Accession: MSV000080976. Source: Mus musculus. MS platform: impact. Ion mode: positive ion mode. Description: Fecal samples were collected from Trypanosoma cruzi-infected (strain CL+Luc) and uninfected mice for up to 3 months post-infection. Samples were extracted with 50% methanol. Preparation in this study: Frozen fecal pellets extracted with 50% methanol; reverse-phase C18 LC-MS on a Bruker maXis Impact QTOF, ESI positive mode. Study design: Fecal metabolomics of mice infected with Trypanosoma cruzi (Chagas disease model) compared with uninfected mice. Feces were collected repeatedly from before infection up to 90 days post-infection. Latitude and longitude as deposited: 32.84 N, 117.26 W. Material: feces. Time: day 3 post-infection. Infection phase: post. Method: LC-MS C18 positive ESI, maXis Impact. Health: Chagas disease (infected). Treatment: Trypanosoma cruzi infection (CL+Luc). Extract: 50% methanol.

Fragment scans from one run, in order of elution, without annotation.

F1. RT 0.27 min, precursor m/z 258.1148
m/z 125.0061 / 100, 184.0787 / 73, 104.1131 / 45, 86.1033 / 27, 98.9900 / 9, 84.0879 / 6, 105.1175 / 6, 166.0673 / 6, 110.0789 / 4, 258.1171 / 4, 185.0810 / 4, 195.1146 / 3, 143.0201 / 2

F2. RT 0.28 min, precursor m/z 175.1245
m/z 70.0731 / 100, 130.1034 / 29, 116.0774 / 13, 175.1255 / 9, 98.0679 / 8, 113.0779 / 5, 158.0999 / 5, 84.0892 / 5, 71.0549 / 4, 71.0758 / 4, 112.0926 / 3, 117.0796 / 3, 72.0911 / 2

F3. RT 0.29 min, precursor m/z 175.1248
m/z 70.0734 / 100, 130.1048 / 17, 116.0775 / 14, 175.1247 / 6, 71.0762 / 6, 71.0574 / 5, 119.0268 / 4, 101.0166 / 3, 158.0998 / 2, 98.0666 / 2, 72.0900 / 2, 145.0379 / 2, 60.0652 / 2, 68.0573 / 2

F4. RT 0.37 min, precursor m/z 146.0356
m/z 84.0881 / 100, 84.0517 / 42, 86.0672 / 18, 84.9677 / 14, 86.9991 / 9, 87.0515 / 5, 102.9777 / 5, 105.0104 / 5, 144.1102 / 5, 85.0904 / 4, 107.0071 / 4, 82.0634 / 4

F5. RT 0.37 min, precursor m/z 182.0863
m/z 91.0609 / 100, 136.0820 / 77, 119.0553 / 70, 123.0499 / 58, 95.0561 / 44, 107.0558 / 19, 105.0511 / 15, 149.0357 / 13, 131.0249 / 13, 147.0492 / 9, 118.0708 / 7, 137.0845 / 7, 92.0645 / 6, 172.9994 / 5

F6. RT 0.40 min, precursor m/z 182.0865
m/z 91.0615 / 100, 136.0818 / 85, 119.0555 / 63, 123.0503 / 55, 95.0558 / 50, 107.0556 / 21, 147.0494 / 9, 105.0522 / 9, 118.0711 / 8, 77.0464 / 6, 120.0597 / 6, 131.0252 / 5, 149.0343 / 5, 113.0141 / 5

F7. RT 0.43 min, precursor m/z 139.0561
m/z 93.0518 / 100, 121.0456 / 94, 95.0680 / 31, 139.0565 / 21, 81.0526 / 16, 137.0523 / 13, 66.0421 / 11, 94.0533 / 10, 119.0436 / 9, 110.0393 / 7, 92.0301 / 6, 122.0462 / 4, 123.0627 / 4, 98.9803 / 4

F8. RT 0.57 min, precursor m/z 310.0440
m/z 238.0063 / 100, 256.0162 / 59, 219.9962 / 44, 136.0805 / 20, 132.1082 / 12, 189.0394 / 12, 239.0100 / 10, 130.0920 / 9, 201.9879 / 9, 177.0105 / 9, 149.0157 / 9, 162.0581 / 8, 86.1012 / 8, 84.0875 / 8

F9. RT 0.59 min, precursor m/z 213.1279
m/z 70.0733 / 100, 84.9669 / 66, 116.0768 / 27, 162.0622 / 16, 174.9939 / 13, 203.0532 / 13, 102.9767 / 8, 137.0372 / 8, 142.0410 / 8, 170.0400 / 7, 189.0403 / 6, 87.0034 / 6, 213.1289 / 6, 84.0907 / 5

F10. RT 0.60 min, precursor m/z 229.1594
m/z 142.0920 / 100, 229.1594 / 86, 116.0790 / 21, 100.0835 / 20, 84.0886 / 19, 70.0734 / 16, 110.0774 / 14, 196.0667 / 13, 125.0770 / 12, 84.9668 / 10, 162.0610 / 10, 98.9827 / 9, 114.0628 / 9, 174.9887 / 7

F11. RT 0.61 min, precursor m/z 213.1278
m/z 70.0734 / 100, 84.9665 / 64, 116.0770 / 28, 174.9887 / 18, 102.9775 / 14, 98.9832 / 12, 110.9839 / 12, 120.9862 / 9, 194.9547 / 8, 110.0786 / 7, 203.0518 / 7, 162.0554 / 6, 176.9858 / 6, 185.0380 / 6

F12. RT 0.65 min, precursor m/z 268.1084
m/z 137.0517 / 100, 136.0682 / 78, 152.0623 / 32, 110.0780 / 19, 138.0536 / 9, 110.0406 / 6, 198.0218 / 5, 98.9829 / 4, 221.1678 / 4, 150.0617 / 4, 216.0300 / 3, 153.0476 / 2, 137.1141 / 2, 244.0194 / 2
